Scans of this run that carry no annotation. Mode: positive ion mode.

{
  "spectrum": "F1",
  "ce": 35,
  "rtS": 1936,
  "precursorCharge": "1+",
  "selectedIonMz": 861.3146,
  "mz_values": [435.045, 519.708, 525.918, 529.955, 616.459, 738.900, 739.914, 749.476, 752.266, 760.361, 780.851, 800.528, 806.936, 807.603, 827.322, 829.630, 839.216, 842.390, 843.608],
  "intensity_values": [18, 29, 36, 95, 23, 18, 41, 13, 67, 27, 82, 14, 41, 100, 73, 67, 95, 41, 30]
}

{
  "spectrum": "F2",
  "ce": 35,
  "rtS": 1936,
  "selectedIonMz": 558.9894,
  "mz_values": [428.700, 456.293, 457.068, 462.421, 466.313, 471.697, 472.457, 503.150, 503.775, 509.466, 537.414, 543.715, 546.829, 547.465],
  "intensity_values": [10, 9, 4, 99, 5, 100, 18, 12, 14, 7, 4, 8, 25, 8]
}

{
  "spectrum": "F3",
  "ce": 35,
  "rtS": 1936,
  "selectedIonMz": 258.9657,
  "mz_values": [217.845],
  "intensity_values": [100]
}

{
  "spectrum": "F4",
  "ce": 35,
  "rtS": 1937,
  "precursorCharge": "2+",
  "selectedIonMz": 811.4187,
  "mz_values": [308.103, 665.796, 666.399, 667.063, 679.896, 680.541, 722.673, 727.712, 736.306, 737.078, 788.108, 789.028, 793.229, 794.026, 801.662, 994.402, 1065.503, 1066.583, 1164.582, 1165.510, 1221.552, 1222.485],
  "intensity_values": [5, 11, 8, 5, 45, 41, 21, 7, 90, 100, 25, 8, 11, 6, 7, 5, 10, 6, 26, 15, 8, 7]
}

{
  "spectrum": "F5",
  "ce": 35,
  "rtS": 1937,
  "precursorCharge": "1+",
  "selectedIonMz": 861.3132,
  "mz_values": [277.045, 403.220, 447.684, 577.863, 607.395, 636.860, 638.242, 663.278, 688.451, 713.822, 716.727, 739.186, 764.143, 784.582, 788.942, 799.628, 802.452, 814.313, 824.659, 825.423, 829.803, 843.466],
  "intensity_values": [16, 16, 27, 7, 32, 18, 12, 9, 18, 14, 8, 37, 17, 6, 22, 7, 48, 28, 16, 27, 100, 20]
}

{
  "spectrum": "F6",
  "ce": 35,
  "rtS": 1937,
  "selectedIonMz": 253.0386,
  "mz_values": [96.987, 151.179, 155.030, 169.133, 171.079, 178.883, 182.185, 190.993, 195.241, 197.031, 207.100, 208.250, 209.112, 211.187, 212.047, 217.255, 225.187, 230.043, 231.843, 235.127, 236.972, 243.959],
  "intensity_values": [6, 29, 6, 9, 7, 7, 6, 11, 11, 11, 17, 17, 6, 13, 35, 28, 35, 10, 7, 100, 36, 17]
}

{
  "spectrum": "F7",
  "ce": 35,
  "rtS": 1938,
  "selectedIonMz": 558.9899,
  "mz_values": [456.459, 462.404, 465.683, 471.743, 503.351, 509.383, 537.579, 546.940],
  "intensity_values": [7, 79, 12, 100, 17, 7, 5, 24]
}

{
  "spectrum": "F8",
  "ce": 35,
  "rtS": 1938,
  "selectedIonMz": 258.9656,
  "mz_values": [109.123, 157.075, 160.989, 171.024, 173.978, 175.111, 184.958, 186.884, 196.912, 203.158, 214.091, 216.904, 217.967, 219.133, 222.996, 225.010, 231.096, 239.059, 241.279, 250.031, 251.279],
  "intensity_values": [5, 6, 7, 4, 7, 28, 17, 10, 18, 6, 10, 22, 78, 6, 13, 11, 42, 6, 27, 100, 8]
}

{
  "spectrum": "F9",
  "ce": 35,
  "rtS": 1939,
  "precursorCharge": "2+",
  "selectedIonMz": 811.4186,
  "mz_values": [666.074, 679.853, 680.594, 722.348, 723.141, 727.645, 736.550, 737.490, 788.081, 793.498, 1065.516, 1066.509, 1164.602, 1165.524, 1221.532],
  "intensity_values": [13, 26, 27, 5, 7, 4, 100, 18, 15, 7, 7, 4, 15, 10, 6]
}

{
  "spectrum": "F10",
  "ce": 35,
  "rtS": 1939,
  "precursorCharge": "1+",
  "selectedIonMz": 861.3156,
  "mz_values": [341.270, 488.972, 576.747, 617.368, 621.504, 649.699, 663.145, 695.151, 699.430, 700.070, 731.308, 771.804, 777.777, 796.152, 800.368, 805.238, 817.719, 829.629, 834.526, 842.404, 843.340, 847.132],
  "intensity_values": [9, 31, 7, 9, 10, 10, 13, 20, 15, 8, 28, 18, 18, 23, 74, 11, 19, 100, 19, 67, 59, 21]
}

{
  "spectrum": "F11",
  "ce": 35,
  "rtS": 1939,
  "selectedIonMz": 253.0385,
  "mz_values": [111.065, 135.152, 147.044, 151.167, 169.093, 177.108, 183.127, 195.148, 197.156, 207.247, 208.228, 211.185, 212.009, 217.230, 225.140, 229.902, 235.152, 236.221, 237.046, 238.025, 244.052, 245.126],
  "intensity_values": [10, 6, 6, 21, 7, 7, 6, 10, 11, 17, 18, 14, 37, 28, 20, 9, 100, 13, 36, 10, 13, 9]
}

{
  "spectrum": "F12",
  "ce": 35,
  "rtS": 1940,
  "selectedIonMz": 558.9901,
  "mz_values": [456.232, 456.854, 462.441, 465.476, 466.170, 471.096, 471.769, 503.325, 504.061, 509.346, 546.852, 547.453],
  "intensity_values": [5, 8, 81, 5, 9, 6, 100, 11, 5, 9, 14, 8]
}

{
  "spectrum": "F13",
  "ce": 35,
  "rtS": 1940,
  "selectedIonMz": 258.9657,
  "mz_values": [217.918, 231.146, 240.204, 241.176, 250.161],
  "intensity_values": [100, 6, 6, 13, 44]
}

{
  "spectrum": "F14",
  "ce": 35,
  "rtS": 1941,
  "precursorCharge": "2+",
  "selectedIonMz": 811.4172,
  "mz_values": [666.096, 679.820, 680.550, 722.396, 723.088, 736.570, 737.579, 787.902, 788.584, 792.969, 793.578, 801.695, 1065.488, 1066.552, 1164.513, 1165.518, 1221.527, 1222.526],
  "intensity_values": [16, 26, 34, 8, 11, 100, 21, 12, 12, 4, 5, 5, 6, 5, 18, 10, 7, 4]
}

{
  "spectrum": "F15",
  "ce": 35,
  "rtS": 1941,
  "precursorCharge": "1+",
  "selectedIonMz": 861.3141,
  "mz_values": [294.191, 334.709, 382.762, 389.212, 430.137, 575.645, 578.216, 586.335, 631.412, 649.111, 702.555, 735.235, 749.936, 781.475, 797.156, 816.171, 816.909, 825.083, 826.622, 829.481, 843.333, 849.326],
  "intensity_values": [43, 44, 77, 28, 41, 29, 29, 25, 54, 28, 21, 28, 36, 40, 55, 34, 47, 31, 47, 100, 63, 79]
}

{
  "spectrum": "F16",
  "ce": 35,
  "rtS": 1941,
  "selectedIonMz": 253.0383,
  "mz_values": [95.038, 124.942, 135.009, 137.100, 141.168, 146.988, 151.031, 175.168, 177.197, 193.138, 197.112, 199.134, 207.053, 208.158, 209.152, 210.141, 212.055, 217.132, 225.104, 232.146, 235.197, 237.082],
  "intensity_values": [9, 7, 13, 8, 15, 10, 33, 8, 12, 7, 42, 9, 21, 11, 19, 7, 26, 41, 24, 7, 100, 34]
}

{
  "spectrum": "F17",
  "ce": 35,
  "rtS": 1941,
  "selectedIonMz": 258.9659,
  "mz_values": [162.962, 185.014, 197.074, 217.951, 231.136, 240.051, 241.108, 250.139, 251.177],
  "intensity_values": [5, 5, 8, 100, 5, 5, 11, 76, 5]
}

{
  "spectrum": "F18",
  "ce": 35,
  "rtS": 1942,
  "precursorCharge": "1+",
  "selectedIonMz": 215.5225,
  "mz_values": [74.091, 112.035, 159.178, 160.041, 168.159, 169.151, 170.090, 171.023, 172.065, 175.035, 180.113, 180.980, 181.993, 185.915, 187.083, 197.195, 198.031, 198.987, 206.114, 207.077],
  "intensity_values": [4, 14, 8, 6, 10, 8, 12, 13, 15, 58, 4, 23, 5, 54, 20, 12, 35, 9, 7, 100]
}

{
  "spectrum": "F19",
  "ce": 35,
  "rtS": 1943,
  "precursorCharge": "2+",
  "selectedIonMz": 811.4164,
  "mz_values": [665.855, 666.530, 680.099, 681.026, 722.659, 736.606, 737.545, 788.107, 789.086, 793.517, 801.738, 1065.477, 1066.486, 1164.584, 1165.591, 1221.526, 1222.665],
  "intensity_values": [8, 7, 55, 10, 13, 100, 19, 18, 5, 11, 7, 8, 5, 16, 12, 6, 4]
}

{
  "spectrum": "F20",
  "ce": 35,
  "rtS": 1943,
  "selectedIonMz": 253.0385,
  "mz_values": [113.154, 141.155, 151.107, 169.010, 173.144, 175.118, 179.097, 185.074, 193.133, 195.102, 197.228, 203.174, 207.096, 208.015, 208.991, 212.113, 221.172, 225.132, 229.975, 235.195, 237.112, 245.200],
  "intensity_values": [6, 5, 20, 7, 5, 6, 6, 6, 5, 5, 16, 5, 22, 5, 9, 25, 5, 14, 8, 100, 47, 10]
}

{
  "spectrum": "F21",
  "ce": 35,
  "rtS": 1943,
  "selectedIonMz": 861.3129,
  "mz_values": [414.406, 443.008, 470.871, 579.399, 589.118, 601.002, 605.038, 614.297, 639.109, 713.225, 730.376, 735.950, 779.410, 787.283, 814.599, 816.886, 829.692, 830.674, 838.090, 839.071, 843.599, 858.696],
  "intensity_values": [54, 25, 23, 30, 23, 39, 25, 27, 39, 21, 53, 25, 23, 45, 70, 40, 91, 27, 100, 65, 62, 54]
}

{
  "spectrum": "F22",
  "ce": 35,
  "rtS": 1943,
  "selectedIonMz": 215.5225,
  "mz_values": [70.990, 111.933, 147.057, 153.146, 160.003, 168.180, 169.075, 170.139, 170.994, 173.008, 174.868, 180.090, 181.148, 182.120, 186.056, 186.978, 187.936, 196.955, 197.943, 199.108, 207.094, 207.868],
  "intensity_values": [6, 6, 11, 9, 9, 10, 10, 8, 26, 13, 100, 13, 17, 5, 57, 20, 6, 22, 50, 21, 69, 24]
}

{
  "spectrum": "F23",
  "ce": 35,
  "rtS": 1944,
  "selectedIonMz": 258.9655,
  "mz_values": [217.913, 241.184, 250.079, 251.100],
  "intensity_values": [100, 8, 41, 4]
}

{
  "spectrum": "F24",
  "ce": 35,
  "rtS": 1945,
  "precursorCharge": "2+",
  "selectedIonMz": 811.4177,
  "mz_values": [666.148, 679.772, 680.508, 722.384, 723.083, 727.652, 736.632, 737.574, 788.112, 793.216, 794.033, 802.086, 1065.456, 1164.555, 1165.612, 1221.563, 1222.541],
  "intensity_values": [14, 27, 29, 7, 9, 5, 100, 17, 16, 7, 4, 5, 7, 15, 8, 6, 4]
}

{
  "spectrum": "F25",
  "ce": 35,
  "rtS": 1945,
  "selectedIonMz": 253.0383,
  "mz_values": [95.047, 127.138, 128.913, 133.038, 151.176, 155.080, 169.055, 171.051, 178.976, 183.023, 193.092, 197.225, 200.939, 207.133, 208.245, 211.093, 211.977, 217.143, 225.228, 235.166, 237.049, 243.817],
  "intensity_values": [15, 8, 10, 7, 10, 9, 16, 7, 16, 14, 12, 24, 5, 20, 11, 30, 59, 38, 24, 100, 41, 6]
}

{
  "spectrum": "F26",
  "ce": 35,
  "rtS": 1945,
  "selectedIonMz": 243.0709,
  "mz_values": [96.899, 123.109, 131.032, 145.036, 149.186, 183.068, 193.170, 197.183, 198.895, 201.795, 202.991, 209.105, 210.770, 214.948, 215.914, 220.141, 221.172, 224.115, 225.193, 234.205, 235.158, 235.770],
  "intensity_values": [4, 5, 4, 8, 7, 9, 5, 11, 17, 100, 15, 5, 11, 16, 8, 5, 6, 11, 67, 23, 17, 8]
}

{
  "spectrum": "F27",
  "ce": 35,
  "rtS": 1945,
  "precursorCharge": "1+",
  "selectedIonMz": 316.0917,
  "mz_values": [114.138, 132.119, 133.064, 134.141, 157.072, 189.012, 206.137, 212.977, 216.960, 227.076, 242.985, 254.821, 259.003, 261.100, 265.026, 269.225, 273.088, 280.328, 288.058, 297.279, 298.319, 306.949],
  "intensity_values": [15, 9, 10, 12, 7, 7, 7, 6, 5, 7, 8, 13, 6, 20, 11, 13, 6, 11, 7, 100, 28, 14]
}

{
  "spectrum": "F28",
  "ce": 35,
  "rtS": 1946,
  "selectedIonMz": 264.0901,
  "mz_values": [218.076, 222.839, 246.136, 248.970],
  "intensity_values": [4, 5, 8, 100]
}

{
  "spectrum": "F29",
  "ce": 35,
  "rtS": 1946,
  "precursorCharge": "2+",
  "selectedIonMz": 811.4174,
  "mz_values": [665.854, 666.581, 680.091, 681.059, 722.663, 727.736, 736.593, 737.454, 788.081, 789.032, 793.288, 794.150, 801.669, 1065.560, 1164.597, 1165.526, 1221.585, 1222.651],
  "intensity_values": [7, 8, 45, 7, 14, 4, 100, 17, 18, 5, 8, 4, 6, 8, 17, 9, 8, 5]
}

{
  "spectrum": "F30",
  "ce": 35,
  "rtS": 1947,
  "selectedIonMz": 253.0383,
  "mz_values": [113.097, 133.095, 135.143, 151.082, 154.868, 168.802, 173.059, 175.148, 179.140, 195.209, 197.129, 207.098, 208.137, 209.062, 211.045, 211.992, 217.182, 221.075, 225.005, 235.084, 237.003, 238.064],
  "intensity_values": [9, 5, 6, 17, 8, 8, 6, 15, 7, 10, 19, 13, 8, 15, 18, 55, 48, 6, 21, 100, 30, 6]
}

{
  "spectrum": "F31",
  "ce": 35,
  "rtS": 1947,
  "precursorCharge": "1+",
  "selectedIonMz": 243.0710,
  "mz_values": [76.980, 113.049, 130.016, 142.883, 145.071, 147.112, 164.003, 173.181, 175.216, 185.063, 187.189, 201.198, 202.017, 202.829, 207.223, 208.143, 214.868, 221.960, 225.186, 226.837, 236.068, 236.734],
  "intensity_values": [12, 6, 7, 5, 14, 5, 7, 6, 5, 7, 9, 22, 100, 20, 18, 11, 33, 37, 96, 10, 7, 8]
}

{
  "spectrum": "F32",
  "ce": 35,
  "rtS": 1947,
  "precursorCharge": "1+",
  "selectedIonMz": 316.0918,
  "mz_values": [93.112, 114.009, 160.087, 177.045, 211.173, 216.006, 219.028, 249.296, 254.194, 256.101, 260.945, 269.928, 275.109, 279.184, 284.060, 287.160, 288.062, 293.857, 295.754, 297.121, 300.364, 308.970],
  "intensity_values": [8, 9, 8, 7, 7, 9, 7, 22, 10, 11, 54, 9, 24, 37, 9, 14, 9, 18, 9, 100, 8, 14]
}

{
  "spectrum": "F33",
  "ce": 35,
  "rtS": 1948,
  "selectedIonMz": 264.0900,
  "mz_values": [217.900, 246.242, 249.027],
  "intensity_values": [7, 8, 100]
}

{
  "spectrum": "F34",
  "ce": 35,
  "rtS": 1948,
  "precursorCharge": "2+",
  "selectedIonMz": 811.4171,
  "mz_values": [666.034, 680.039, 680.936, 722.605, 728.238, 736.600, 737.485, 788.143, 789.018, 793.194, 801.843, 994.514, 1065.494, 1066.583, 1164.606, 1165.530, 1221.535, 1222.656],
  "intensity_values": [11, 54, 9, 14, 5, 100, 21, 19, 7, 10, 6, 5, 9, 5, 14, 12, 8, 5]
}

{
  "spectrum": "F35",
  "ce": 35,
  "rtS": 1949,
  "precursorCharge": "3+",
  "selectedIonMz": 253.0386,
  "mz_values": [80.901, 95.272, 109.204, 111.035, 121.145, 123.202, 149.211, 151.042, 183.188, 197.165, 206.912, 208.216, 209.229, 211.061, 212.063, 217.238, 224.991, 234.552, 235.237, 236.815, 244.656, 271.011],
  "intensity_values": [8, 9, 11, 7, 8, 9, 7, 15, 8, 9, 11, 7, 8, 13, 23, 24, 16, 13, 100, 39, 18, 8]
}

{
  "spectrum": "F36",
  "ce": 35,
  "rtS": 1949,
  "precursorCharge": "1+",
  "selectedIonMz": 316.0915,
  "mz_values": [106.957, 113.090, 119.929, 122.928, 208.021, 218.977, 236.062, 236.910, 252.207, 255.154, 261.178, 268.283, 270.313, 273.124, 275.120, 279.159, 280.244, 297.193, 298.229, 298.990, 300.145, 307.137],
  "intensity_values": [11, 12, 9, 14, 9, 15, 14, 11, 9, 10, 63, 27, 11, 20, 32, 34, 25, 88, 100, 23, 16, 23]
}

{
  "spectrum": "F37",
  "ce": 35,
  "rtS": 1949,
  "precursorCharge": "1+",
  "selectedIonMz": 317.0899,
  "mz_values": [114.986, 142.100, 146.992, 151.029, 221.034, 225.126, 237.122, 250.150, 253.273, 259.972, 261.110, 262.083, 271.156, 272.878, 275.917, 277.205, 279.097, 281.262, 298.368, 299.226, 303.111, 307.684],
  "intensity_values": [14, 5, 55, 6, 10, 10, 40, 6, 6, 21, 35, 11, 28, 10, 23, 7, 6, 12, 100, 30, 5, 20]
}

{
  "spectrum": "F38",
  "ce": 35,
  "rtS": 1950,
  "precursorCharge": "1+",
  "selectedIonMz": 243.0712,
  "mz_values": [129.155, 129.965, 145.126, 168.977, 170.022, 171.893, 197.181, 200.785, 201.926, 202.999, 207.087, 211.200, 213.190, 215.012, 221.924, 223.193, 225.011, 225.877, 227.005, 229.074, 235.071, 236.012],
  "intensity_values": [11, 7, 9, 16, 5, 6, 12, 5, 100, 38, 17, 5, 18, 9, 12, 5, 97, 8, 19, 5, 59, 21]
}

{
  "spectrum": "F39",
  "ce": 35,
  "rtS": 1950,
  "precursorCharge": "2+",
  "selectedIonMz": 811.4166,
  "mz_values": [666.034, 680.046, 681.011, 722.637, 728.054, 736.577, 737.493, 788.072, 789.008, 793.260, 794.126, 801.727, 1065.458, 1164.564, 1165.539, 1221.593],
  "intensity_values": [13, 46, 9, 12, 5, 100, 18, 18, 6, 8, 5, 7, 7, 17, 10, 7]
}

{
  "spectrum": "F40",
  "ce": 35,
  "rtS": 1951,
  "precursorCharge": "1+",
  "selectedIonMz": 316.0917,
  "mz_values": [151.199, 187.209, 204.044, 248.285, 255.320, 259.976, 260.993, 270.211, 272.305, 273.094, 275.234, 278.036, 279.256, 280.135, 283.951, 287.211, 288.084, 288.971, 289.707, 298.356, 300.850, 304.149],
  "intensity_values": [4, 9, 5, 5, 4, 8, 35, 7, 5, 9, 8, 5, 20, 13, 12, 11, 9, 7, 6, 100, 10, 7]
}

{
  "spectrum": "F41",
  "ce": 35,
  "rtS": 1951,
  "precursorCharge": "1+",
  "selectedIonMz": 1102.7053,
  "mz_values": [339.152, 485.320, 486.365, 487.252, 505.246, 598.451, 607.381, 608.335, 647.447, 648.434, 665.245, 666.315, 835.206, 892.358, 893.265, 971.193, 989.579, 1043.820, 1044.514, 1074.466, 1084.072, 1084.822],
  "intensity_values": [7, 18, 27, 6, 6, 6, 8, 9, 21, 23, 89, 100, 5, 6, 9, 9, 4, 6, 21, 5, 13, 39]
}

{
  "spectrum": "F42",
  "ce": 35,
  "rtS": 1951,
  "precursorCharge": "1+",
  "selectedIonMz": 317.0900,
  "mz_values": [115.058, 147.171, 187.009, 203.105, 220.935, 237.062, 246.209, 253.115, 261.100, 263.155, 271.189, 273.888, 276.164, 277.072, 278.944, 284.997, 288.827, 289.779, 298.304, 299.257, 300.181, 310.150],
  "intensity_values": [15, 37, 5, 6, 6, 36, 10, 6, 29, 10, 32, 18, 15, 12, 10, 11, 28, 10, 100, 50, 6, 9]
}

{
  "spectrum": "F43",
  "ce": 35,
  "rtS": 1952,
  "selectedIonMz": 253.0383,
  "mz_values": [107.080, 137.177, 141.119, 151.083, 164.984, 169.131, 173.028, 176.976, 195.033, 196.943, 206.825, 208.155, 209.230, 211.138, 212.099, 217.125, 225.021, 230.030, 235.115, 237.018, 240.214, 243.852],
  "intensity_values": [4, 7, 5, 22, 5, 5, 5, 5, 12, 12, 11, 10, 11, 15, 20, 19, 9, 5, 100, 28, 9, 23]
}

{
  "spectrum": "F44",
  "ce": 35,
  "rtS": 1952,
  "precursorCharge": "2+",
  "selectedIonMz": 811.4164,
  "mz_values": [666.116, 679.786, 680.507, 722.639, 727.773, 736.585, 737.546, 787.903, 788.771, 793.640, 801.605, 1065.503, 1164.513, 1165.583, 1221.613],
  "intensity_values": [11, 27, 27, 13, 4, 100, 15, 9, 12, 8, 5, 7, 14, 9, 6]
}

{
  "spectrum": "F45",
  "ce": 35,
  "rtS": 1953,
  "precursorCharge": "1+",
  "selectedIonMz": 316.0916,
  "mz_values": [114.143, 175.165, 227.223, 237.165, 242.283, 245.111, 250.110, 254.160, 255.161, 261.107, 271.726, 272.894, 275.133, 279.240, 288.130, 294.749, 295.780, 297.189, 298.300, 299.165, 301.937, 307.836],
  "intensity_values": [28, 16, 12, 11, 23, 17, 21, 13, 18, 52, 17, 38, 17, 68, 17, 14, 19, 87, 100, 11, 14, 12]
}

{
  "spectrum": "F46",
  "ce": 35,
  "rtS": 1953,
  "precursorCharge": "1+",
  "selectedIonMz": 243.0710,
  "mz_values": [119.117, 130.116, 137.048, 151.009, 152.806, 158.113, 173.003, 196.011, 198.026, 200.156, 201.989, 202.912, 208.164, 209.060, 211.123, 212.079, 214.145, 215.021, 222.031, 225.113, 227.767, 235.044],
  "intensity_values": [5, 10, 8, 5, 10, 11, 16, 5, 9, 8, 100, 48, 7, 10, 7, 5, 15, 27, 52, 71, 9, 64]
}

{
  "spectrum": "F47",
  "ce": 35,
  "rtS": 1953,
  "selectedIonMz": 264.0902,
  "mz_values": [249.009],
  "intensity_values": [100]
}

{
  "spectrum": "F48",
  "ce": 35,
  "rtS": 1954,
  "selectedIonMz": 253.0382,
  "mz_values": [129.155, 139.184, 151.182, 155.104, 165.139, 167.107, 179.190, 183.123, 189.209, 197.157, 206.803, 209.226, 211.096, 211.953, 217.117, 223.070, 225.114, 229.921, 232.020, 234.034, 235.173, 236.929],
  "intensity_values": [8, 10, 33, 7, 10, 8, 7, 12, 6, 14, 13, 6, 13, 46, 37, 9, 26, 7, 8, 17, 100, 34]
}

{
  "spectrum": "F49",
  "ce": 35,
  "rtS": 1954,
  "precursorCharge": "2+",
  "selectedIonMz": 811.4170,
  "mz_values": [665.809, 666.432, 679.822, 680.423, 681.225, 722.379, 723.069, 727.729, 736.591, 737.516, 788.091, 789.052, 793.136, 794.018, 802.095, 1065.512, 1066.576, 1164.562, 1165.524, 1221.638, 1222.614],
  "intensity_values": [7, 6, 25, 29, 7, 8, 9, 5, 100, 23, 16, 6, 9, 5, 7, 6, 4, 17, 12, 7, 4]
}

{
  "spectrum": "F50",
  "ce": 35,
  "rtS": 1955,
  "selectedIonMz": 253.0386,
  "mz_values": [81.004, 109.042, 151.181, 155.140, 161.187, 169.120, 197.048, 207.115, 208.172, 209.165, 211.076, 212.050, 217.163, 223.099, 225.108, 235.205, 236.975, 238.116, 239.128, 243.950, 244.740, 245.742],
  "intensity_values": [9, 9, 29, 10, 16, 23, 23, 25, 15, 14, 11, 50, 31, 16, 24, 100, 37, 15, 9, 24, 34, 11]
}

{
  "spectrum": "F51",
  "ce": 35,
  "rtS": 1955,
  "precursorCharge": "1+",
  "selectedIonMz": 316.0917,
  "mz_values": [112.992, 114.117, 149.033, 210.224, 246.298, 261.066, 270.129, 273.113, 274.143, 275.066, 279.281, 280.271, 287.863, 295.000, 297.316, 299.980, 308.284],
  "intensity_values": [8, 12, 4, 8, 9, 37, 8, 33, 4, 13, 30, 5, 12, 7, 100, 14, 14]
}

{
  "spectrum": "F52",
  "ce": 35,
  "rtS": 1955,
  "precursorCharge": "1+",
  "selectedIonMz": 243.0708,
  "mz_values": [102.129, 145.066, 165.167, 169.186, 174.803, 186.943, 197.104, 199.193, 201.175, 202.126, 203.098, 205.011, 207.075, 207.988, 211.148, 211.859, 215.157, 222.182, 225.178, 230.904, 234.031, 235.286],
  "intensity_values": [20, 15, 10, 8, 8, 13, 28, 12, 32, 83, 21, 7, 16, 9, 15, 15, 11, 90, 100, 9, 32, 84]
}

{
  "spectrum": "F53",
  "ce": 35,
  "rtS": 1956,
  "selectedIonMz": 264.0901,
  "mz_values": [249.020],
  "intensity_values": [100]
}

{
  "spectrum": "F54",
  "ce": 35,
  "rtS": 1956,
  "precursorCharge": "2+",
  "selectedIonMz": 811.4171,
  "mz_values": [665.797, 666.428, 680.064, 680.918, 722.685, 723.491, 727.725, 736.338, 737.020, 737.981, 788.138, 788.989, 793.517, 801.774, 994.508, 1065.472, 1066.567, 1164.531, 1165.533, 1166.534, 1221.623, 1222.579],
  "intensity_values": [10, 9, 71, 12, 21, 7, 8, 88, 100, 7, 22, 6, 16, 11, 6, 10, 9, 25, 15, 5, 12, 7]
}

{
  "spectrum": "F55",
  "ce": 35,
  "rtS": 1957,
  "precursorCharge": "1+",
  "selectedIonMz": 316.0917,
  "mz_values": [107.992, 171.158, 180.124, 211.157, 240.091, 241.118, 253.112, 258.261, 260.146, 261.021, 270.156, 273.302, 275.013, 279.232, 290.750, 297.335, 301.005, 307.263],
  "intensity_values": [7, 4, 5, 13, 10, 12, 5, 5, 5, 34, 6, 6, 25, 37, 5, 100, 8, 7]
}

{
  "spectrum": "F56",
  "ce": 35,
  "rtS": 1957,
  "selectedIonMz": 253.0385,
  "mz_values": [95.094, 147.166, 151.076, 183.145, 191.102, 195.005, 197.165, 207.202, 208.111, 209.189, 211.033, 212.062, 217.205, 225.054, 229.977, 234.074, 235.151, 236.958, 238.141, 240.868, 243.854, 244.744],
  "intensity_values": [6, 7, 22, 6, 5, 6, 17, 17, 16, 12, 15, 27, 23, 13, 7, 5, 100, 10, 6, 9, 22, 16]
}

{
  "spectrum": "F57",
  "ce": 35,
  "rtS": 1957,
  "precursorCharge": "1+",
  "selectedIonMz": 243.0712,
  "mz_values": [143.119, 161.040, 173.142, 176.865, 183.193, 194.992, 197.037, 200.022, 201.116, 202.044, 202.958, 214.105, 215.153, 219.955, 221.926, 222.837, 224.188, 225.282, 227.062, 233.826, 235.083, 235.728],
  "intensity_values": [7, 9, 12, 27, 8, 13, 14, 10, 7, 68, 24, 11, 31, 14, 19, 9, 7, 100, 10, 14, 75, 11]
}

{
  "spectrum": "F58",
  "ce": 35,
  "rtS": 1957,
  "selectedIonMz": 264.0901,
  "mz_values": [218.012, 246.227, 248.979],
  "intensity_values": [5, 6, 100]
}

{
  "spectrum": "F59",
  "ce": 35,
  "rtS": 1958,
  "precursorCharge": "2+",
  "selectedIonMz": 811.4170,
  "mz_values": [665.798, 666.580, 680.025, 681.040, 722.408, 723.074, 736.584, 737.515, 788.052, 789.051, 793.172, 794.213, 801.741, 994.485, 1065.453, 1066.621, 1164.533, 1165.613, 1221.587, 1222.591],
  "intensity_values": [9, 9, 49, 12, 9, 10, 100, 19, 19, 6, 8, 5, 8, 6, 8, 5, 16, 9, 8, 5]
}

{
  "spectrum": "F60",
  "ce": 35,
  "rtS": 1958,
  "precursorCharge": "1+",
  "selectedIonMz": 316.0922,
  "mz_values": [114.118, 211.207, 212.271, 236.106, 250.155, 251.157, 261.146, 274.167, 275.033, 279.351, 288.091, 297.214, 298.311, 307.135],
  "intensity_values": [10, 13, 6, 5, 5, 5, 17, 4, 11, 13, 11, 100, 26, 6]
}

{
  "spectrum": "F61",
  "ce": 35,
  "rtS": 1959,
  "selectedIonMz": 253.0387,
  "mz_values": [113.063, 135.171, 146.987, 151.108, 168.922, 175.222, 177.207, 183.210, 193.192, 197.126, 207.233, 209.146, 212.101, 217.199, 223.023, 225.264, 229.782, 232.177, 235.142, 237.041, 238.104, 240.842],
  "intensity_values": [14, 8, 7, 18, 12, 18, 11, 10, 14, 21, 12, 7, 43, 34, 17, 19, 9, 41, 100, 36, 7, 15]
}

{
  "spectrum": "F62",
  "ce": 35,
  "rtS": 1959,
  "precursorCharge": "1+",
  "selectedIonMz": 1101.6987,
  "mz_values": [339.203, 391.277, 485.370, 486.256, 504.299, 514.373, 607.272, 608.414, 647.329, 648.341, 665.220, 666.243, 746.398, 892.500, 893.314, 970.703, 989.510, 1043.348, 1044.392, 1083.593, 1084.497],
  "intensity_values": [11, 4, 24, 27, 9, 7, 14, 11, 24, 24, 100, 90, 6, 15, 5, 10, 5, 10, 26, 10, 40]
}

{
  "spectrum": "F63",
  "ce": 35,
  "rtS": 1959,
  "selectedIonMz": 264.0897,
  "mz_values": [235.983, 246.224, 248.984],
  "intensity_values": [7, 5, 100]
}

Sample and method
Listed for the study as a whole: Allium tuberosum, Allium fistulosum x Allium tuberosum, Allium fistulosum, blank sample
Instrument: LTQ-FT (Thermo Fisher Scientific)
Sample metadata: tissue: leaf; organism: Allium fistulosum; cultivar: Nissatonegi
Title: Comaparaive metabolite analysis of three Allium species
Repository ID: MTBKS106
